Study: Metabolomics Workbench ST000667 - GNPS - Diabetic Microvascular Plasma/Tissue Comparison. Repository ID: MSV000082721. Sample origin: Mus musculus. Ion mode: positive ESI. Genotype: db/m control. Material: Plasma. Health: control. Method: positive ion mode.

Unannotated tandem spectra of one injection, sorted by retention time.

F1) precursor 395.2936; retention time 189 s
mz_values: [59.0629,128.9516,140.9876,195.0420,195.1239,196.1242,201.0432,202.9212,219.0609,228.9570,232.9848,244.9612,256.9654,274.9367,292.9469,294.0045,314.9940,318.9995,332.9994,334.9973,335.0406,335.2211,335.3141,353.9381,377.2907,377.3565,378.3247,395.2883]
intensity_values: [16,23,15,15,31,27,100,24,16,16,38,21,38,20,16,16,27,17,37,15,17,17,17,27,18,18,44,78]

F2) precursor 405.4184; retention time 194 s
mz_values: [59.0629,69.0474,195.0326,211.1159,237.2338,323.2273,345.1671,345.2137,345.2284,405.4213]
intensity_values: [2,1,1,1,7,3,1,1,1,100]

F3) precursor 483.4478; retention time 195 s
mz_values: [59.0640,133.0871,173.0103,177.1118,185.0162,198.9914,217.0266,237.2243,255.1176,283.1724,283.1878,284.1641,284.1850,310.2184,323.2193,323.2305,341.1936,341.2072,341.2283,342.3097,359.2090,382.2229,423.1554,442.2614,468.3150,481.8668,483.4465]
intensity_values: [90,4,3,21,4,15,23,20,17,39,13,13,22,5,9,35,37,44,29,10,25,46,21,33,56,6,100]

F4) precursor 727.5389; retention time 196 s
mz_values: [309.2096,323.2250,327.2227,341.2366,383.2471,443.2661,607.4934,667.5164,685.5242,727.5377]
intensity_values: [13,11,4,5,7,24,15,100,3,8]

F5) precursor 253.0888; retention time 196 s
mz_values: [59.0632,88.9366,114.9514,116.9682,134.9788,152.9897,195.0357,253.0894]
intensity_values: [39,2,2,76,6,2,100,11]

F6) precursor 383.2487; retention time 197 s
mz_values: [323.2249,341.2353,383.2537]
intensity_values: [100,37,21]

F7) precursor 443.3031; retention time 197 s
mz_values: [309.2094,323.2253,327.2251,341.2358,359.2502,383.2468,401.2546,401.2711]
intensity_values: [20,100,6,38,3,22,8,3]

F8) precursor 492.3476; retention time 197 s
mz_values: [119.0480,163.1132,175.1114,213.0910,251.0462,269.1536,307.1092,325.2161,331.2162,363.1704,363.2010,411.0992,419.2382,475.2965]
intensity_values: [3,11,21,14,15,46,25,100,2,41,4,3,38,62]

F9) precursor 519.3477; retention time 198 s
mz_values: [116.9695,134.9798,195.0348,235.0759,235.1011,338.2057,339.2056,381.2253,398.2197,399.2272,461.2886,461.3091]
intensity_values: [29,4,100,45,11,10,16,10,11,14,23,23]

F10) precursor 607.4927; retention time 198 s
mz_values: [195.0350,217.0156,218.0247,323.2281,341.2363,359.2612,413.2718,473.2143,487.2209,487.2583,527.2387,547.1896,547.2505,549.3380,607.4898]
intensity_values: [13,7,2,100,36,4,5,7,10,3,5,24,10,9,51]

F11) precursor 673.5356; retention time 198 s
mz_values: [315.2173,328.1996,329.2442,329.2683,367.2805,389.2612,613.4977,631.5267,673.5349]
intensity_values: [3,2,100,4,19,8,10,4,61]

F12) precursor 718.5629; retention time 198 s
mz_values: [184.0668,239.0004,240.0049,374.3702,524.3585,574.3981,603.5484,658.4538,718.5662]
intensity_values: [15,13,10,16,19,20,14,14,100]

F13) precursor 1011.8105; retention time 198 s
mz_values: [309.2156,327.2253,667.5154,727.4325,727.5280,951.6049,951.7092,951.7592,951.7914,951.8043,1011.8094]
intensity_values: [5,3,100,4,15,9,17,6,5,5,56]

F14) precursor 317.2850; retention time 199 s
mz_values: [59.0650,98.9770,133.1046,136.9271,147.1195,196.9138,196.9252,196.9479,256.9665]
intensity_values: [6,6,4,13,5,21,16,11,100]

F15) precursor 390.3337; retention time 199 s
mz_values: [99.0451,116.9696,117.9716,134.9776,135.9791,152.9881,157.0793,195.0359,196.0389,329.2335,329.9660,330.1432,330.2317,330.2524,341.2867,355.0787,355.2184,355.2875,355.3274,372.0391,372.0598,390.3320]
intensity_values: [3,40,17,7,4,2,2,96,100,3,4,3,4,26,2,3,5,2,7,3,44,77]

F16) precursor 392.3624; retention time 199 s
mz_values: [59.0619,149.0234,150.0247,150.0333,162.1452,195.0304,197.0410,204.1943,205.1954,206.2067,234.2028,250.2029,271.9379,289.9547,308.1794,333.3371,351.2912,351.3069,375.1082,375.2894,392.3611]
intensity_values: [100,18,9,4,3,3,4,16,8,5,53,9,15,2,5,5,4,20,6,3,75]

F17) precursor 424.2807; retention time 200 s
mz_values: [89.0581,96.9908,149.0234,195.0393,237.1519,239.1516,265.1610,266.1397,310.1385,323.2262,341.2311,341.2432,342.2024,383.2457,406.2457,407.3396,424.2791]
intensity_values: [15,23,10,5,67,38,3,15,3,100,28,7,10,21,22,4,88]

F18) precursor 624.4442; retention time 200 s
mz_values: [108.9585,165.0884,195.0362,238.0901,238.9968,244.1946,371.0573,372.0511,422.1584,431.3845,431.4044,564.1993,564.2223,582.2480,607.4151,624.4418]
intensity_values: [6,37,18,11,11,9,5,14,11,100,49,13,18,4,5,39]

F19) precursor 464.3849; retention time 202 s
mz_values: [124.9997,149.0484,184.0720,207.0306,269.7440,405.2294,429.0916,431.0964,447.0891,447.1159,464.3906]
intensity_values: [13,1,3,3,4,2,7,7,7,12,100]

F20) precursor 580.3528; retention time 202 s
mz_values: [116.9681,152.9894,184.0721,195.0356,580.3594]
intensity_values: [9,2,3,100,18]

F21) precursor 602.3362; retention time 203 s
mz_values: [81.0233,217.0174,221.1742,250.1763,266.1703,295.1765,362.2906,408.3100,481.2182,482.2187,490.1071,543.2673,602.3351]
intensity_values: [7,84,47,62,24,5,15,100,7,37,7,4,85]

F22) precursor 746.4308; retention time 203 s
mz_values: [59.0647,195.0396,534.4054,552.3959,552.4176,580.1172,580.2243,684.1448,686.1193]
intensity_values: [23,26,51,100,34,21,5,23,17]

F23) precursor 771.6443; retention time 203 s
mz_values: [131.0821,163.1493,173.1365,175.1503,227.1658,228.1958,244.1850,401.2010,462.2693,480.2750,487.2400,683.2757,711.3051,711.4862,753.3892,754.4973,754.5252,771.6342]
intensity_values: [4,5,11,7,6,19,8,5,6,100,11,10,7,50,14,30,33,9]

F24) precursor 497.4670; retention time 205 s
mz_values: [59.0625,89.0622,133.0858,163.1147,184.0749,195.0398,201.1611,283.1709,284.1596,284.1741,284.1813,332.9247,337.1088,355.2613,377.1383,377.1863,417.2641,432.0940,437.2210,437.2619,441.2163,453.1861,462.4155,479.3307,480.3754,480.4127,495.7259,497.4657]
intensity_values: [100,16,13,6,22,15,9,31,8,9,32,6,11,30,9,6,19,6,26,15,13,13,11,13,15,57,10,69]

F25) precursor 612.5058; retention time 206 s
mz_values: [57.0742,71.0871,89.0594,133.0858,177.1161,195.0387,195.1417,221.1335,225.2533,279.0948,281.0481,355.0583,357.0694,357.3293,402.9732,404.3470,457.0219,475.0361,487.0504,508.2649,517.0989,526.2842,577.1965,577.3780,595.3535,595.4761,595.5046,612.5029]
intensity_values: [1,1,3,6,3,1,1,1,1,1,3,2,4,1,1,1,2,2,3,2,1,2,2,1,1,20,6,100]

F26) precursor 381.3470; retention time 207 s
mz_values: [59.0628,123.1158,137.1319,172.9438,195.0339,200.9712,214.9514,214.9909,216.9885,218.9847,232.9995,233.0364,239.0024,240.9860,260.9252,260.9569,260.9831,261.0243,278.9679,279.2367,298.9576,320.9987,321.0563,321.2105,338.9569,363.3261,363.3569,381.3469]
intensity_values: [100,5,4,21,6,16,5,9,4,7,5,4,16,7,5,15,16,6,9,4,6,12,6,9,4,9,7,67]

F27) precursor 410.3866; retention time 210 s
mz_values: [71.0888,108.0816,109.1003,113.1303,115.0749,123.1187,140.1066,149.0237,151.1474,167.0337,216.1280,261.1481,261.1685,279.1605,333.2756,349.9498,350.2401,375.2545,375.3287,377.3420,392.3610,393.2261,393.2587,393.2788,393.3278,393.3681,395.3610,410.3842]
intensity_values: [5,3,3,5,5,4,100,90,4,7,3,10,5,4,3,4,7,4,7,3,6,33,6,3,12,13,100,84]

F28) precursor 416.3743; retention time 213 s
mz_values: [55.0544,69.0761,87.0474,95.0900,97.0693,97.1033,99.0471,125.0959,141.0950,143.0097,153.1660,157.0874,181.1617,199.0762,281.2504,299.1593,311.9365,381.3094,399.2481,399.2991,399.3349,399.3516]
intensity_values: [4,4,7,7,12,5,7,6,19,2,4,16,5,3,12,11,13,17,100,11,18,9]

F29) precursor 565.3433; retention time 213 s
mz_values: [116.9699,134.9774,195.0347,268.9474,295.0074,311.0002,329.0101,353.0580,371.0552,416.9265,444.9949,445.2556,565.3421]
intensity_values: [11,3,100,4,2,5,15,2,97,3,3,3,3]

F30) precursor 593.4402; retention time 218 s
mz_values: [57.0738,89.0620,116.9661,133.0864,177.1114,184.0737,195.0352,221.1364,299.1683,330.0599,339.7125,385.3669,399.1212,399.2342,445.0006,450.2780,472.9685,489.2087,531.1767,533.2327,533.2719,533.3615,535.4348,549.2022,576.3336,584.9276,591.3642,593.4366]
intensity_values: [3,5,5,4,3,2,29,2,2,2,2,4,2,3,2,3,2,4,2,1,1,4,3,1,6,20,1,100]
